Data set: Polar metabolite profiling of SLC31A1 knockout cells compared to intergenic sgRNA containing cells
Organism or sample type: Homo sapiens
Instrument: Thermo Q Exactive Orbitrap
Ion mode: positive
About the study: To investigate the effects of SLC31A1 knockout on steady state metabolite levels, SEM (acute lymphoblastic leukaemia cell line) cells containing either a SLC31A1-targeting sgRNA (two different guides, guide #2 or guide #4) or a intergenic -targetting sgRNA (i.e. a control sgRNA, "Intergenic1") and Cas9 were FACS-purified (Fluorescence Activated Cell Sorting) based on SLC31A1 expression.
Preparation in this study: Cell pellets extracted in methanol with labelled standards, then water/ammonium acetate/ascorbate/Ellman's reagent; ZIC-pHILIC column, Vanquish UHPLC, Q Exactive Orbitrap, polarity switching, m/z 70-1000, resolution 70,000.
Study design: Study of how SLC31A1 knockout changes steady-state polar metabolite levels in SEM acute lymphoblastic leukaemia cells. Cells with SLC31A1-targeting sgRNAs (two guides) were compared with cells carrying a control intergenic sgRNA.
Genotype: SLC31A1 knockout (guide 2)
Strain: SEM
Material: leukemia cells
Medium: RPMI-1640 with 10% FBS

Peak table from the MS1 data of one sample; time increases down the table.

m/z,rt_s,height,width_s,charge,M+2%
116.082,46,3.1e5,7,-,-
114.066,46,3.0e5,6,-,-
169.108,46,2.9e5,6,-,-
115.087,46,2.6e5,6,-,-
130.097,46,2.4e5,7,-,-
84.056,46,2.4e5,7,-,-
139.098,46,2.3e5,6,-,-
142.061,46,2.2e5,7,-,-
197.103,46,2.1e5,6,-,-
100.050,46,2.1e5,6,-,-
194.104,46,2.1e5,7,-,-
75.055,46,2.0e5,7,-,-
142.097,46,2.0e5,6,-,-
130.123,46,1.9e5,69,-,-
208.119,46,1.9e5,6,-,-
158.092,46,1.9e5,7,-,-
89.071,46,1.9e5,6,-,-
143.081,46,1.9e5,6,-,-
144.077,46,1.7e5,6,-,-
129.066,46,1.7e5,6,-,-
111.092,46,1.7e5,7,-,-
141.066,46,1.6e5,6,-,-
184.108,46,1.5e5,5,-,-
220.119,46,1.5e5,6,-,-
176.093,46,1.4e5,6,-,-
185.103,46,1.4e5,6,-,-
180.088,46,1.4e5,7,-,-
164.082,46,1.3e5,6,-,-
168.077,46,1.3e5,6,-,-
178.109,46,1.3e5,6,-,-
73.076,58,1.1e6,5,-,-
137.082,58,6.3e5,5,-,-
102.066,58,6.0e5,5,-,-
97.076,58,5.8e5,5,-,-
110.071,58,5.6e5,5,-,-
103.086,58,5.4e5,5,-,-
151.098,58,4.1e5,5,-,-
154.097,58,3.3e5,5,-,-
117.066,58,3.1e5,5,-,-
169.108,58,2.9e5,6,-,-
155.093,58,2.8e5,5,-,-
179.093,58,2.7e5,5,-,-
126.103,58,2.6e5,5,-,-
123.066,58,2.6e5,5,-,-
141.077,58,2.6e5,5,-,-
116.082,58,2.5e5,7,-,-
170.092,58,2.5e5,5,-,-
119.081,58,2.3e5,6,-,-
156.077,58,2.3e5,5,-,-
167.093,58,2.2e5,5,-,-
165.077,58,2.1e5,5,-,-
115.087,58,2.1e5,5,-,-
145.097,58,2.0e5,5,-,-
114.066,58,1.9e5,5,-,-
194.104,58,1.9e5,4,-,-
139.098,58,1.9e5,5,-,-
181.108,58,1.8e5,5,-,-
75.055,58,1.8e5,5,-,-
142.097,58,1.7e5,5,-,-
111.092,58,1.7e5,6,-,-
142.061,58,1.7e5,5,-,-
208.119,58,1.7e5,5,-,-
193.108,58,1.6e5,4,-,-
100.050,58,1.6e5,5,-,-
131.081,58,1.5e5,7,-,-
158.092,58,1.4e5,5,-,-
175.098,58,1.3e5,6,-,-
153.113,58,1.2e5,5,-,-
137.082,73,7.1e5,5,-,-
126.066,73,4.2e5,6,-,-
154.097,73,3.9e5,7,-,-
151.098,73,3.8e5,5,-,-
179.093,73,2.8e5,7,-,-
123.066,73,2.6e5,5,-,-
155.093,73,2.6e5,7,-,-
156.077,73,2.5e5,7,-,-
167.093,73,2.4e5,7,-,-
169.108,73,2.3e5,6,-,-
194.104,73,2.2e5,7,-,-
165.077,73,2.2e5,7,-,-
193.108,73,2.1e5,6,-,-
141.077,73,2.0e5,9,-,-
181.108,73,1.9e5,7,-,-
208.119,73,1.8e5,7,-,-
168.113,73,1.7e5,5,-,-
197.103,73,1.7e5,7,-,-
139.098,73,1.7e5,7,-,-
124.051,73,1.6e5,6,-,-
220.119,73,1.4e5,4,-,-
178.109,73,1.4e5,7,-,-
164.082,73,1.4e5,5,-,-
206.103,73,1.3e5,5,-,-
150.102,73,1.3e5,5,-,-
73.076,74,6.1e5,9,-,-
146.980,76,1.8e5,82,-,-
144.982,77,3.8e5,93,-,-
119.081,78,2.2e5,17,-,-
103.087,79,5.2e5,12,-,-
117.066,80,1.2e6,5,-,-
141.077,80,1.2e6,5,-,-
152.082,80,1.1e6,5,-,-
167.093,80,1.1e6,5,-,-
170.092,80,1.1e6,6,-,-
169.108,80,1.0e6,5,-,-
138.066,80,9.6e5,5,-,-
193.108,80,9.5e5,5,-,-
125.082,80,9.4e5,5,-,-
128.082,80,9.2e5,5,-,-
149.082,80,9.0e5,5,-,-
113.071,80,8.7e5,5,-,-
181.108,80,8.7e5,5,-,-
194.103,80,8.6e5,5,-,-
166.097,80,8.6e5,5,-,-
163.098,80,8.6e5,5,-,-
165.077,80,8.5e5,5,-,-
99.055,80,8.1e5,5,-,-
123.066,80,7.9e5,5,-,-
145.097,80,7.9e5,5,-,-
115.087,80,7.4e5,5,-,-
153.077,80,7.3e5,5,-,-
114.066,80,7.2e5,5,-,-
139.098,80,7.0e5,5,-,-
197.103,80,7.0e5,6,-,-
116.082,80,6.9e5,6,-,-
208.119,80,6.5e5,6,-,-
195.088,80,6.5e5,5,-,-
164.093,80,6.5e5,5,-,-
142.061,80,6.3e5,5,-,-
131.081,80,6.2e5,6,-,-
89.071,80,6.1e5,5,-,-
138.102,80,5.6e5,5,-,-
130.097,80,5.4e5,6,-,-
127.087,80,5.4e5,5,-,-
209.103,80,5.3e5,7,-,-
146.092,80,5.2e5,10,-,-
158.092,80,5.2e5,5,-,-
126.103,80,5.2e5,5,-,-
175.098,80,5.2e5,5,-,-
220.119,80,5.2e5,4,-,-
168.113,80,5.2e5,5,-,-
144.077,80,5.2e5,5,-,-
191.093,80,5.2e5,5,-,-
206.103,80,5.2e5,5,-,-
183.088,80,5.1e5,10,-,-
142.097,80,5.1e5,5,-,-
176.093,80,5.0e5,5,-,-
87.055,80,5.0e5,5,-,-
164.082,80,4.9e5,5,-,-
100.050,80,4.6e5,6,-,-
84.056,80,4.6e5,5,-,-
171.088,80,4.6e5,10,-,-
184.108,80,4.4e5,10,-,-
168.077,80,4.4e5,5,-,-
111.055,80,4.4e5,5,-,-
182.092,80,4.4e5,5,-,-
99.066,80,4.4e5,10,-,-
124.050,80,4.3e5,11,-,-
143.081,80,4.3e5,5,-,-
185.103,80,4.3e5,5,-,-
178.109,80,4.3e5,5,-,-
144.113,80,4.2e5,11,-,-
75.055,80,4.1e5,5,-,-
141.066,80,4.0e5,5,-,-
180.088,80,4.0e5,12,-,-
134.071,80,3.8e5,5,-,-
205.108,80,3.8e5,5,-,-
161.082,80,3.8e5,5,-,-
129.066,80,3.7e5,5,-,-
218.103,80,3.7e5,5,-,-
150.102,80,3.7e5,5,-,-
177.113,80,3.5e5,5,-,-
202.108,80,3.4e5,5,-,-
232.119,80,3.3e5,5,-,-
135.066,80,3.3e5,9,-,-
148.087,80,3.2e5,5,-,-
223.119,80,3.2e5,5,-,-
183.124,80,3.1e5,10,-,-
195.123,80,3.1e5,5,-,-
177.077,80,3.1e5,11,-,-
199.119,80,3.0e5,5,-,-
127.050,80,2.9e5,6,-,-
172.108,80,2.9e5,5,-,-
155.081,80,2.9e5,5,-,-
150.066,80,2.8e5,7,-,-
192.088,80,2.7e5,7,-,-
169.072,80,2.6e5,5,-,-
188.093,80,2.6e5,5,-,-
111.092,80,2.6e5,5,-,-
234.134,80,2.4e5,9,-,-
153.113,80,2.4e5,9,-,-
154.061,80,2.3e5,10,-,-
130.061,80,2.3e5,5,-,-
123.055,80,2.2e5,5,-,-
189.113,80,2.2e5,9,-,-
192.124,80,2.2e5,9,-,-
180.113,80,2.2e5,9,-,-
85.039,80,2.2e5,6,-,-
108.056,80,2.1e5,10,-,-
207.087,80,2.1e5,5,-,-
156.113,80,2.1e5,11,-,-
87.092,80,2.1e5,7,-,-
100.039,80,2.0e5,5,-,-
120.056,80,2.0e5,5,-,-
157.097,80,2.0e5,5,-,-
246.134,80,1.9e5,5,-,-
174.087,80,1.9e5,11,-,-
198.124,80,1.9e5,7,-,-
204.124,80,1.8e5,9,-,-
100.087,80,1.8e5,5,-,-
216.124,80,1.8e5,5,-,-
109.076,80,1.8e5,5,-,-
129.102,80,1.8e5,5,-,-
159.076,80,1.8e5,10,-,-
99.092,80,1.8e5,4,-,-
88.050,80,1.7e5,5,-,-
114.055,80,1.7e5,11,-,-
153.066,80,1.5e5,6,-,-
115.050,80,1.4e5,6,-,-
187.098,80,1.4e5,5,-,-
196.081,80,1.4e5,5,-,-
244.119,80,1.4e5,5,-,-
186.124,80,1.2e5,10,-,-
173.082,85,1.4e5,5,-,-
887.562,91,9.8e5,12,1,28
812.542,91,4.9e5,9,1,-
605.550,91,4.9e5,9,-,-
884.542,91,4.2e5,6,1,-
577.518,91,3.7e5,6,-,-
886.552,91,2.6e5,6,-,-
385.273,91,2.1e5,9,-,-
885.366,92,7.9e5,8,1,-
902.573,92,7.7e5,9,1,-
748.524,92,6.8e5,17,1,-
762.528,92,5.1e5,10,-,-
814.559,92,4.6e5,7,1,-
625.517,92,3.7e5,8,-,-
869.370,92,3.6e5,6,-,-
544.418,92,3.2e5,9,-,-
930.605,92,3.2e5,5,1,-
777.231,92,2.7e5,8,-,-
531.407,92,2.3e5,7,-,-
87.839,92,2.0e5,5,-,-
339.289,92,1.6e5,6,-,-
637.303,94,1.0e6,9,1,-
628.193,94,1.0e6,7,1,32
663.452,94,9.7e5,10,1,-
858.596,94,9.2e5,15,-,-
691.311,94,9.0e5,8,-,-
680.478,94,8.9e5,10,1,-
554.175,94,8.7e5,9,1,36
646.255,94,7.7e5,8,-,-
702.211,94,6.6e5,9,1,40
688.264,94,6.3e5,10,-,-
788.541,94,5.9e5,10,1,-
764.520,94,5.8e5,13,-,-
538.519,94,5.7e5,14,1,-
78.174,94,5.2e5,6,-,-
89.618,94,4.8e5,6,-,-
878.567,94,3.9e5,7,-,-
648.271,94,3.6e5,8,-,-
690.279,94,3.6e5,8,-,-
776.229,94,3.3e5,10,-,-
92.956,94,2.7e5,9,-,-
774.540,94,2.6e5,7,-,-
668.400,94,2.4e5,7,-,-
558.433,94,2.3e5,6,-,-
371.101,95,1.2e6,8,1,-
685.201,95,1.2e6,8,1,24
820.619,95,1.0e6,20,-,-
125.000,95,9.6e5,18,-,-
818.603,95,8.2e5,14,-,-
882.600,95,6.7e5,16,1,-
822.597,95,6.5e5,18,-,-
861.616,95,5.7e5,15,-,-
820.582,95,5.6e5,17,-,-
700.570,95,5.5e5,18,-,-
121.028,95,5.3e5,8,-,-
90.177,95,4.8e5,12,-,-
760.510,95,4.7e5,10,-,-
92.732,95,4.4e5,18,-,-
693.327,95,4.2e5,7,-,-
389.111,95,4.2e5,13,-,-
81.505,95,4.1e5,8,-,-
376.036,95,3.2e5,7,-,-
705.291,95,3.1e5,7,-,-
841.646,95,3.0e5,10,-,-
355.069,95,3.0e5,12,-,-
741.524,95,3.0e5,12,-,-
630.260,95,2.7e5,9,-,-
87.063,95,2.7e5,13,-,-
92.844,95,2.6e5,13,-,-
684.554,95,2.3e5,7,-,-
90.290,95,2.3e5,10,-,-
778.230,95,2.3e5,6,-,-
87.511,96,9.9e5,22,-,-
89.842,96,9.9e5,15,-,-
830.567,96,9.7e5,14,-,-
692.294,96,8.3e5,12,-,-
84.284,96,8.0e5,16,-,-
87.734,96,7.0e5,9,-,-
880.585,96,6.6e5,10,1,-
463.130,96,6.4e5,8,-,-
754.534,96,6.4e5,17,-,-
610.183,96,6.2e5,10,1,-
758.219,96,5.8e5,14,1,69
86.951,96,5.2e5,14,-,-
732.580,96,5.1e5,18,-,-
89.953,96,4.8e5,9,-,-
429.372,96,4.7e5,12,-,-
322.077,96,4.2e5,10,-,-
87.175,96,4.1e5,16,-,-
84.396,96,3.9e5,9,-,-
388.342,96,3.6e5,7,-,-
520.509,96,3.4e5,9,-,-
113.132,96,3.3e5,7,-,-
818.567,96,3.1e5,9,-,-
866.660,96,3.0e5,10,-,-
81.617,96,3.0e5,14,-,-
248.059,96,2.8e5,9,-,-
89.729,96,2.4e5,13,-,-
281.051,96,2.3e5,6,-,-
850.248,96,1.6e5,7,-,-
770.600,97,1.0e6,20,-,-
223.063,97,9.8e5,12,-,-
90.066,97,9.4e5,20,-,-
297.082,97,8.5e5,9,-,-
780.586,97,7.7e5,23,-,-
84.507,97,6.6e5,3,-,-
167.034,97,6.1e5,8,-,-
764.556,97,4.6e5,23,1,-
92.508,97,4.0e5,14,-,-
884.611,97,3.7e5,14,-,-
411.361,97,3.7e5,14,-,-
726.537,97,3.5e5,15,-,-
729.589,97,3.5e5,15,-,-
886.626,97,2.9e5,7,-,-
71.085,97,2.5e5,12,-,-
714.539,97,2.4e5,9,-,-
92.620,97,2.0e5,9,-,-
86.950,97,1.9e5,8,-,-
668.464,97,1.8e5,7,-,-
798.597,98,1.1e6,17,1,-
720.551,98,1.0e6,21,1,-
804.551,98,1.0e6,15,1,-
745.592,98,8.6e5,18,-,-
731.604,98,8.3e5,21,-,-
855.569,98,8.3e5,14,-,-
740.521,98,7.6e5,17,-,-
863.628,98,7.0e5,22,1,-
277.179,98,5.6e5,21,-,-
722.509,98,4.9e5,20,1,-
778.536,98,4.8e5,17,1,-
712.525,98,4.3e5,21,-,-
728.521,98,3.0e5,8,-,-
842.658,98,2.9e5,10,-,-
852.552,98,2.5e5,9,-,-
603.534,98,2.2e5,10,-,-
888.643,98,2.0e5,9,-,-
83.617,98,2.0e5,9,-,-
397.346,98,1.9e5,9,-,-
860.613,99,1.2e6,16,-,-
778.571,99,1.2e6,21,1,-
338.341,99,9.4e5,10,1,-
795.569,99,9.1e5,16,-,-
776.553,99,8.0e5,23,1,-
313.321,99,7.0e5,16,-,-
754.566,99,6.5e5,23,1,-
822.634,99,6.4e5,25,-,-
369.351,99,6.3e5,10,-,-
831.570,99,6.0e5,14,-,-
716.522,99,5.8e5,21,-,-
678.505,99,5.2e5,13,-,-
691.544,99,5.0e5,8,-,-
824.613,99,5.0e5,20,1,-
859.600,99,4.5e5,20,-,-
82.951,99,4.3e5,13,-,-
787.662,99,4.2e5,8,-,-
480.157,99,3.9e5,8,-,-
81.618,99,3.8e5,16,-,-
823.601,99,3.2e5,17,-,-
819.571,99,2.8e5,10,-,-
740.553,99,2.7e5,11,-,-
785.649,99,2.6e5,9,-,-
839.631,100,1.1e6,17,1,-
757.554,100,1.1e6,17,-,-
466.175,100,1.0e6,14,-,-
78.174,100,7.8e5,9,-,-
346.164,100,7.0e5,16,-,-
664.526,100,6.6e5,22,-,-
782.600,100,4.5e5,21,-,-
284.294,100,3.8e5,7,-,-
819.607,100,3.7e5,17,-,-
262.143,100,3.3e5,7,-,-
765.523,100,3.0e5,13,-,-
84.732,100,2.9e5,7,-,-
675.541,102,1.0e6,17,1,-
716.556,102,1.0e6,22,1,-
720.586,102,9.3e5,24,-,-
399.250,102,8.9e5,16,-,-
287.236,102,7.5e5,25,-,-
